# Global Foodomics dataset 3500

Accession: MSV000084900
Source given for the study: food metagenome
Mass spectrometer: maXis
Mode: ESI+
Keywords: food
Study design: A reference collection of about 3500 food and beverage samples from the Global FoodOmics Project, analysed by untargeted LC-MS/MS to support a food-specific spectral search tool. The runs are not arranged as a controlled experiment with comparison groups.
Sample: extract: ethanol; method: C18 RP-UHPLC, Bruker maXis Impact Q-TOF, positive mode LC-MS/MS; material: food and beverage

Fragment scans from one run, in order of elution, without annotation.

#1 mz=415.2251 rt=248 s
strong (>30%): 187.0284 205.0392 169.0179 393.2092 347.1637 349.1837 89.0612 151.0073 375.1988 391.1945 303.1440 299.0830
medium (5-30%): 87.0460 305.1513 133.0844 99.0465 111.0439 261.1333 177.1157 331.1746 188.0343 392.1966 83.0529 69.0352 271.0651 122.0689

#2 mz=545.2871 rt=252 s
strong (>30%): 545.2863 542.2764
medium (5-30%): 542.7792 543.2778
weak (<5%): 133.0872 393.2103 543.7776 520.2657 89.0619 305.1558 437.2361 349.1850 520.7684 261.1295 481.2599 217.1048 155.0710 243.1232 521.2617 251.0803 137.0605 233.0724 173.0755 207.0551 111.0443 277.0974 177.1105 542.0980 459.2204 438.2426 394.2145 306.1624 321.1249 489.2548 415.1980 477.2311

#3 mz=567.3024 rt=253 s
strong (>30%): 567.2992 564.2901
medium (5-30%): 564.7925 565.2932 133.0871
weak (<5%): 542.2751 89.0614 542.7803 565.8000 393.2126 217.1050 261.1301 349.1847 177.1141 305.1594 277.0946 437.2395 155.0706 87.0454 331.1704 173.0810 543.2772 321.1237 251.0812 243.1238 287.1501 438.2364 520.7623 199.0981 547.2700 375.1937 137.0606 113.0612 233.0743 207.0586 195.1213

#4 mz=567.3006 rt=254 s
strong (>30%): 567.2993 564.2905
medium (5-30%): 564.7919 565.2917 133.0863
weak (<5%): 89.0610 393.2114 542.2789 305.1572 349.1865 565.7950 437.2331 261.1317 542.7758 481.2642 177.1140 217.1046 137.0600 277.0951 243.1250 199.0949 233.0714 155.0726 287.1518 543.2804 331.1776 111.0446 87.0445 438.2389 113.0612 134.0876 173.0786 498.2500 520.2668 283.1774 394.2056

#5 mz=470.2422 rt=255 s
strong (>30%): 470.2424
medium (5-30%): 467.2330 467.7362 243.0555 261.0654
weak (<5%): 131.0006 445.2208 149.0144 251.0819 435.2218 102.0920 167.0230 207.0542 419.2212

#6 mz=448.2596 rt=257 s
strong (>30%): 445.2037 333.0809 446.2096
medium (5-30%): 334.0844 335.0943 313.1612
weak (<5%): 149.0138 184.0790 275.0710 131.0028 317.0879 201.0365

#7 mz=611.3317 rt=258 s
strong (>30%): 611.3250 608.3163
medium (5-30%): 608.8179 609.3185 133.0861 89.0617
weak (<5%): 177.1126 609.8218 393.2133 155.0724 586.3022 305.1570 349.1835 437.2374 261.1321 586.8033 331.1747 217.1069 137.0612 111.0454 287.1490 481.2594 277.0954 199.0955 87.0449 173.0795 243.1223 375.1979 419.2287 565.2851 251.0812 95.0506 321.1198 365.1519 239.1480 503.2461

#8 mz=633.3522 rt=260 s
strong (>30%): 630.3291 630.8308
medium (5-30%): 133.0864 631.3319 89.0611 177.1119 393.2126 631.8311 305.1571
weak (<5%): 437.2357 155.0710 349.1842 261.1319 419.2290 608.3131 481.2614 243.1212 113.0610 287.1459 239.1479 87.0472 137.0604 199.0957 375.2019 609.3093 217.1072 111.0452 331.1763 283.1741 195.1226 131.0705 134.0901 173.0802 608.8146 394.2108 521.2579

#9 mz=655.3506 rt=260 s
strong (>30%): 655.3508
medium (5-30%): 652.3427 652.8429 653.3424
weak (<5%): 133.0858 393.2124 437.2390 89.0614 349.1857 653.8437 481.2637 525.2883 261.1317 305.1571 630.3282 177.1138 633.3381 630.8371 438.2336 217.1064 641.3155 287.1515 271.0610 243.1248 375.1993 137.0619 482.2616 609.3022 277.0927 619.3077 321.1195 155.0699 221.1398

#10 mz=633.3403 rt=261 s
strong (>30%): 633.3382
medium (5-30%): 630.3294 630.8304 631.3325
weak (<5%): 133.0870 89.0613 349.1848 393.2097 631.8345 437.2352 481.2628 305.1584 608.3177 261.1321 177.1120 217.1054 243.1212 111.0445 525.2872 87.0454 173.0785 331.1766 608.8174 199.0976 394.2156 137.0606 155.0703 609.3165 287.1498

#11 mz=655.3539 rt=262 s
strong (>30%): 655.3506
medium (5-30%): 652.3419 652.8441 133.0863 653.3441 89.0611
weak (<5%): 177.1124 653.8470 393.2107 155.0710 349.1830 305.1566 481.2601 111.0440 630.3296 261.1305 331.1757 437.2369 217.1030 87.0463 195.1236 243.1216 175.0966 375.2007 630.8322 287.1501 419.2287 394.2127 131.0718 134.0898 199.0981 463.2571 631.3320

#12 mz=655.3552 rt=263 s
strong (>30%): 655.3507
medium (5-30%): 652.3423 652.8438 653.3448 133.0867
weak (<5%): 89.0611 653.8474 393.2076 437.2373 177.1130 349.1848 481.2637 305.1584 261.1309 630.3333 243.1230 87.0455 155.0711 525.2858 630.8313 111.0449 287.1509 217.1034 277.0973 173.0783 482.2684 375.2015

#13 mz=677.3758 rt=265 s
strong (>30%): 674.3555 674.8558
medium (5-30%): 675.3589 133.0871 89.0612 675.8593 177.1133 393.2094 437.2382 481.2634 305.1595
weak (<5%): 349.1827 261.1315 287.1491 652.3452 155.0712 652.8385 375.2024 111.0448 134.0909 199.0960 239.1493 131.0702 419.2303 283.1754 525.2846 217.1036

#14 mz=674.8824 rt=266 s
strong (>30%): 133.0863 89.0610 177.1130
medium (5-30%): 437.2382 393.2107 481.2651 349.1852 155.0710 525.2904 261.1311 243.1200 375.2001 199.0966 137.0603 239.1494 111.0439 305.1552 131.0683 217.1042 87.0460 99.0444 438.2418 134.0888 482.2628 569.3131 287.1466 394.2126 331.1740 221.1395 613.3415 463.2552 419.2321
weak (<5%): 283.1740 95.0497 144.0742 507.2739

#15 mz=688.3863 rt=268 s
strong (>30%): 133.0872 437.2368 525.2859 89.0612 481.2615 177.1118 393.2129 305.1573 349.1817
medium (5-30%): 261.1299 569.3160 243.1196 613.3370 217.1064 570.3149 438.2424 137.0583 155.0726 287.1479 482.2664 526.2864 87.0473 134.0897 175.0973 331.1768 375.2036 131.0694 350.1890 609.3077 199.0981 419.2219 283.1762 239.1507 394.2042 565.2798 195.1216

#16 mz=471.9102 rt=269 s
strong (>30%): 271.0600
medium (5-30%): 471.9090 437.2386 272.0641 393.2101 277.0985 349.1763 233.0697 133.0875 251.0837 305.1527 89.0607 205.0390
weak (<5%): 177.1143

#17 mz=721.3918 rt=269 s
strong (>30%): 721.3899
medium (5-30%): 718.3834 718.8843 719.3848 133.0866
weak (<5%): 89.0611 437.2364 719.8881 177.1121 481.2640 393.2095 349.1833 525.2886 305.1578 261.1293 569.3117 155.0699 287.1472 526.2952 243.1252 217.1054 87.0467 547.2745 131.0714 331.1726 113.0611 570.3150

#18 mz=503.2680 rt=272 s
strong (>30%): 501.2610 503.2659 501.5932 481.2625 437.2364 89.0612
medium (5-30%): 393.2089 133.0849 349.1815 251.0829 233.0694 277.0972 305.1570 261.1331 217.1100 111.0459 391.1775

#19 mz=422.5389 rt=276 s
strong (>30%): 131.0017 149.0127
medium (5-30%): 98.9781 376.5172 318.4920

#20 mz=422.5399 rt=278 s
strong (>30%): 131.0034 149.0135 112.9908 98.9775
medium (5-30%): 167.0257 223.0474

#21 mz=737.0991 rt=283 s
strong (>30%): 735.3779 644.0123
medium (5-30%): 377.0182 622.0358 177.1137 149.0124 623.0336 89.0605 133.0920 645.0240
weak (<5%): 378.0168 735.2571

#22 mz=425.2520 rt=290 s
strong (>30%): 149.0134 131.0023 425.2557 413.9767
medium (5-30%): 167.0224

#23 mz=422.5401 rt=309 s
strong (>30%): 149.0128 131.0028
medium (5-30%): 167.0210 413.9852

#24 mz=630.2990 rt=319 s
strong (>30%): 538.2514 539.2528
medium (5-30%): 540.2538 538.7539 556.2589
weak (<5%): 149.0131 541.2527 520.2419

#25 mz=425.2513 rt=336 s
strong (>30%): 425.2498
medium (5-30%): 149.0129 131.0019 119.0038 299.1465
weak (<5%): 100.9969

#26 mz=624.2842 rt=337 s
strong (>30%): 622.0287
medium (5-30%): 540.0062
weak (<5%): 477.9898 558.0154 475.9942 455.9884 393.9705 541.0058 413.9753 415.9729 184.0742

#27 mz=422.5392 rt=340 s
strong (>30%): 131.0016 240.2331 149.0124
medium (5-30%): 167.0241 393.9721

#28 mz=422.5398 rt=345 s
strong (>30%): 131.0020 149.0131
medium (5-30%): 167.0253 331.9479

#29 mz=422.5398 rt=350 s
strong (>30%): 131.0007 149.0138
medium (5-30%): 307.4908 167.0225 328.4982 376.5173

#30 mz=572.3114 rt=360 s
strong (>30%): 184.0738
medium (5-30%): 572.3117 104.1084 185.0763 536.3337 351.1820 124.9995
weak (<5%): 554.2962 518.3327

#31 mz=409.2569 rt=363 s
strong (>30%): 409.2561
weak (<5%): 295.1521 407.2376 149.0156

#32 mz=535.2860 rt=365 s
strong (>30%): 184.0734
medium (5-30%): 104.1076 324.2920 518.3242 124.9986
weak (<5%): 85.0303 217.1964 423.3639 519.3264 258.1100 325.2899 185.0750 424.3644 109.1015 133.1013 306.2818 145.0567 173.1324 159.1144 123.1175 149.1363 135.1180 145.0985 161.1359

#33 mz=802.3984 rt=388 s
strong (>30%): 556.3035 337.2742
medium (5-30%): 557.3066 338.2775 152.0709 586.3134 538.2929 604.3256 220.0385 188.0919 294.0733 140.0718 766.3751 539.2988 350.1485 802.3961 122.0605 558.3107 587.3185
weak (<5%): 478.2912 784.3865 568.3037 206.1029 170.0824 605.3274 640.3455 368.1570 622.3336 134.0619 250.0492 767.3784 339.2823 785.3943 153.0744 569.3065 106.0647

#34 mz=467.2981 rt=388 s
strong (>30%): 467.2978
medium (5-30%): 465.2808 184.0713 358.2340
weak (<5%): 104.1096 449.2874

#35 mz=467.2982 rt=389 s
strong (>30%): 467.2989
medium (5-30%): 184.0739 465.2802

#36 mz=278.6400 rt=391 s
strong (>30%): 184.0740 112.9918 104.1086 125.0000 180.9579 136.9308
medium (5-30%): 131.0016 198.9686 162.9470 86.0978 216.9794 154.9415 172.9537 139.0311 228.9777 93.0703 210.9639 192.9567 79.0565 166.0614 258.0440 149.0124 181.0246 118.9199 110.9762 244.0271 240.0964
weak (<5%): 130.0276 91.0539 163.0208

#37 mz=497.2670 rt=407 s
strong (>30%): 457.2335 473.1966
medium (5-30%): 337.2737 184.0738 439.2240 474.2054 455.1855 458.2376 228.9780 195.0019 337.2041 120.9665 359.2553
weak (<5%): 475.2109 377.2690 456.1909 319.1914 361.2719 338.2823 389.2218 440.2257 154.9422 471.1808

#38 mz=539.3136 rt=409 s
strong (>30%): 483.2483 104.1080
medium (5-30%): 146.9822 484.2507 337.2747 502.3296 184.0739 473.1983 539.3137
weak (<5%): 337.2053 86.0983 509.7750 338.2787 503.3347 439.2213 510.2786 240.0997 474.2019 502.2621 105.1108 319.1953 499.2113 455.1868 212.0519 485.2545

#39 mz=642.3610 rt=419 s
strong (>30%): 339.2902 558.3201
medium (5-30%): 188.0923 340.2929 540.3112 152.0710 206.1018 140.0718 294.0748 559.3237 220.0382 122.0599 606.3421 588.3247
weak (<5%): 541.3099 276.0618 170.0809 341.2939 560.3311 134.0617 607.3303 189.0958 295.0797 265.2522 642.3611 106.0664 308.2961 124.0761 277.0623 589.3308

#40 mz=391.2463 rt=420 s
strong (>30%): 391.2459
